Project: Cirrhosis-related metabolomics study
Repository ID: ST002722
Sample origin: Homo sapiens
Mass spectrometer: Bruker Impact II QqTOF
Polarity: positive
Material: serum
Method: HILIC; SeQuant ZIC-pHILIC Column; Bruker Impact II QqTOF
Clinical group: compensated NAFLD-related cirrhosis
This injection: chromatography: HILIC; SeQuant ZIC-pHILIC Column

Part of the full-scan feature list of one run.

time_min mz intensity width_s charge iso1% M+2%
4.46 975.676 4.3e3 15 1 54 64
4.51 496.340 8.9e5 26 1 24 4
4.51 991.672 1.5e5 23 1 53 19
4.51 494.325 1.4e4 35 1 31 -
4.51 989.657 6.3e3 26 1 54 -
4.51 508.377 5.1e3 35 1 31 -
4.56 358.208 2.4e4 23 1 17 -
4.56 482.326 5.3e3 44 1 30 -
4.56 341.181 3.9e3 26 - - -
4.66 123.056 4.8e3 23 - - -
4.71 482.360 5.6e3 47 1 29 -
4.75 314.181 1.9e4 20 1 14 -
4.75 297.155 9.6e3 20 1 18 -
4.75 642.154 7.9e3 41 - - -
4.85 153.067 8.6e3 65 - - -
4.85 644.155 5.5e3 35 1 50 22
4.85 203.092 3.7e3 24 - - -
4.90 189.113 1.0e4 32 1 11 -
4.90 171.102 8.6e3 23 1 9 -
4.90 206.139 4.2e3 27 - - -
4.90 185.081 2.8e3 21 - - -
4.95 583.256 2.4e4 44 1 40 10
4.95 643.160 5.5e3 35 - - -
4.95 223.119 3.9e3 18 - - -
5.00 581.240 4.3e3 47 - - -
5.00 100.076 3.1e3 18 - - -
5.10 539.112 5.9e3 38 - - -
5.15 253.129 2.6e4 18 - - -
5.15 270.155 1.2e4 21 1 11 -
5.20 541.111 3.1e3 36 1 43 -
5.25 683.257 3.1e3 27 1 49 -
5.30 254.139 5.4e4 36 1 17 2
5.30 180.066 1.6e4 15 - - -
5.30 105.034 1.1e4 12 - - -
5.30 155.107 4.0e3 27 - - -
5.30 173.118 2.9e3 27 - - -
5.34 450.322 4.5e3 18 1 30 -
5.34 190.051 4.0e3 18 - - -
5.34 239.092 3.9e3 27 - - -
5.39 301.119 9.5e3 21 - - -
5.39 319.130 7.2e3 21 1 20 -
5.39 796.450 6.4e3 24 1 53 -
5.39 945.653 4.3e3 21 1 68 33
5.39 302.103 3.8e3 18 - - -
5.44 243.134 2.5e4 15 1 14 -
5.44 814.461 4.4e3 18 - - -
5.49 209.102 1.9e4 12 - - -
5.49 758.569 5.2e3 18 - - -
5.49 782.563 4.0e3 27 1 57 -
5.49 865.602 2.8e3 24 - - -
5.64 991.672 2.4e5 15 1 53 17
5.64 524.372 1.7e5 94 - - -
5.64 522.356 7.2e4 81 1 28 -
5.64 520.340 5.7e4 68 1 29 -
5.64 544.340 2.4e4 65 1 36 -
5.64 989.656 1.3e4 12 1 58 -
5.64 963.641 1.3e4 15 1 55 -
5.64 546.355 1.1e4 76 1 31 -
5.64 526.378 1.0e4 94 - - -
5.64 510.356 9.0e3 88 1 37 -
5.64 480.346 6.9e3 90 - - -
5.64 975.672 4.7e3 27 - - -
5.69 496.340 1.1e6 65 1 23 4
5.69 468.309 2.0e4 50 1 31 6
5.69 494.325 1.9e4 56 1 30 -
5.69 482.325 1.6e4 41 1 35 6
5.69 978.671 5.5e3 24 1 40 -
5.69 560.335 4.0e3 21 1 38 -
5.74 482.361 1.3e4 94 - - -
5.74 454.293 1.2e4 21 1 30 -
5.74 906.583 5.0e3 59 1 55 18
5.74 480.310 4.3e3 18 1 25 -
5.74 949.626 4.2e3 15 - - -
5.74 438.299 4.2e3 18 - - -
5.74 568.341 3.9e3 62 1 44 -
5.74 478.294 3.4e3 18 1 32 -
5.74 536.337 3.4e3 23 1 36 -
5.74 934.615 2.9e3 53 - - -
5.79 512.336 4.9e3 30 1 23 -
5.79 496.299 3.7e3 59 - - -
5.84 525.375 4.8e4 94 - - -
5.84 930.584 5.2e3 62 1 58 -
5.84 954.584 4.4e3 53 1 55 -
5.89 508.377 7.1e3 94 1 33 -
5.89 452.278 5.6e3 85 - - -
5.89 932.596 3.5e3 50 - - -
5.89 417.240 3.0e3 85 1 27 -
5.99 435.251 6.0e3 131 - - -
6.03 220.119 3.4e3 16 - - -
6.16 476.278 4.5e3 85 - - -
6.19 141.066 3.1e3 41 - - -
6.24 411.251 4.4e3 85 1 28 -
6.24 459.251 3.9e3 88 - - -
6.28 393.241 5.0e3 85 1 26 -
6.33 428.278 5.1e3 85 - - -
6.38 460.242 5.9e3 20 1 23 -
6.43 162.077 3.7e3 14 - - -
6.48 120.066 6.2e3 26 - - -
6.57 206.118 3.7e3 14 - - -
6.67 240.103 3.9e3 16 - - -
6.72 643.379 2.9e3 30 1 33 -
6.76 416.213 7.9e3 19 - - -
6.76 626.355 2.8e3 19 1 34 -
6.89 181.053 1.1e4 12 - - -
6.89 518.324 3.8e3 52 1 25 -
6.99 113.035 1.7e4 13 - - -
6.99 201.088 5.0e3 21 - - -
7.01 245.077 6.0e3 13 - - -
7.11 137.046 1.2e5 13 1 6 -
7.15 121.073 2.7e4 14 - - -
7.15 519.284 2.9e3 20 1 29 -
7.19 471.284 5.2e3 20 1 30 -
7.19 742.477 4.1e3 22 1 43 -
7.19 372.186 3.4e3 30 - - -
7.19 377.142 3.4e3 17 - - -
7.24 493.282 1.3e4 17 1 35 34
7.27 247.144 5.4e4 25 1 15 2
7.27 153.041 1.5e4 11 1 9 -
7.30 188.071 1.2e4 25 1 16 -
7.43 622.292 3.8e3 15 1 31 -
7.48 452.278 3.3e3 69 1 31 -
7.53 476.278 2.9e3 90 - - -
7.68 130.050 4.8e5 18 1 5 1
7.68 84.044 2.5e4 18 1 5 -
7.68 259.093 2.0e4 18 1 13 -
7.68 178.087 1.4e4 15 1 11 -
7.68 152.032 1.3e4 18 1 6 -
7.73 158.118 1.3e4 18 1 10 -
7.73 147.077 3.7e3 24 - - -
7.78 328.160 4.8e3 20 - - -
7.78 132.102 2.8e3 25 - - -
7.83 114.055 4.0e3 14 - - -
7.91 328.140 3.2e3 31 1 29 -
7.96 144.102 5.8e5 11 1 8 1
7.96 287.196 1.7e4 11 1 20 -
7.96 428.278 2.8e3 93 - - -
8.01 130.087 3.6e3 9 - - -
8.06 187.072 5.8e4 14 1 9 -
8.06 261.181 1.4e4 17 1 16 -
8.06 373.135 1.0e4 12 1 21 -
8.16 118.087 1.4e6 13 1 5 -
8.16 235.166 1.4e5 13 1 11 2
8.16 182.103 1.3e4 13 1 9 -
8.20 204.087 2.9e3 13 - - -
8.23 245.077 7.1e3 13 - - -
8.23 209.056 3.4e3 13 - - -
8.27 140.069 6.2e3 7 - - -
8.37 130.087 3.2e4 13 1 7 -
8.37 258.109 8.0e3 13 1 14 -
8.37 84.081 3.1e3 10 - - -
8.52 261.145 6.5e3 15 1 16 -
8.56 160.097 1.1e4 14 - - -
8.56 295.128 3.3e3 15 - - -
8.66 138.056 3.8e4 13 1 10 -
8.66 148.097 3.7e3 16 - - -
8.66 188.129 3.0e3 16 - - -
8.70 88.021 4.0e3 13 - - -
8.73 146.082 1.4e5 10 1 8 -
8.73 104.071 2.6e4 10 1 6 -
8.73 134.028 2.1e4 13 1 5 5
8.73 100.076 4.5e3 10 - - -
8.73 153.077 3.2e3 13 - - -
8.82 168.069 2.8e3 39 - - -
8.92 166.087 1.1e6 15 1 9 1
8.92 120.081 5.8e5 15 1 8 -
8.92 149.060 2.6e4 15 1 10 -
8.92 103.054 1.5e4 15 1 12 -
8.92 131.049 1.2e4 15 1 10 -
8.92 229.155 9.7e3 18 1 15 -
8.92 162.113 6.6e3 12 - - -
8.92 107.049 4.7e3 15 - - -
9.02 116.071 1.8e6 15 1 8 1
9.02 70.065 1.2e5 15 1 4 -
9.02 212.095 7.1e4 30 1 9 -
9.02 231.134 1.8e4 12 - - -
9.02 327.158 1.1e4 18 1 16 -
9.02 138.053 6.9e3 15 - - -
9.12 155.011 5.1e3 15 - - -
9.17 148.097 4.2e4 12 1 8 -
9.17 74.024 6.0e3 12 - - -
9.17 214.093 3.5e3 30 - - -
9.22 150.059 2.4e5 15 1 6 5
9.22 133.032 5.9e4 15 1 6 -
9.22 104.053 4.6e4 15 1 5 5
9.22 102.055 4.8e3 9 - - -
9.27 132.102 1.5e6 21 1 7 1
9.27 86.096 6.7e5 21 1 5 -
9.27 130.087 6.0e4 12 1 6 4
9.27 312.165 1.1e4 18 1 15 -
9.27 119.016 8.1e3 12 - - -
9.27 500.215 4.7e3 15 - - -
9.32 189.124 1.9e4 12 1 10 -
9.32 133.061 3.3e3 15 - - -
9.37 354.187 2.9e4 12 - - -
9.37 209.093 2.7e4 15 1 12 -
9.37 703.574 1.0e4 35 1 49 16
9.37 192.066 8.8e3 15 1 12 -
9.37 758.569 7.2e3 30 1 46 -
9.37 760.583 4.4e3 27 1 35 -
9.37 784.584 3.9e3 24 1 38 -
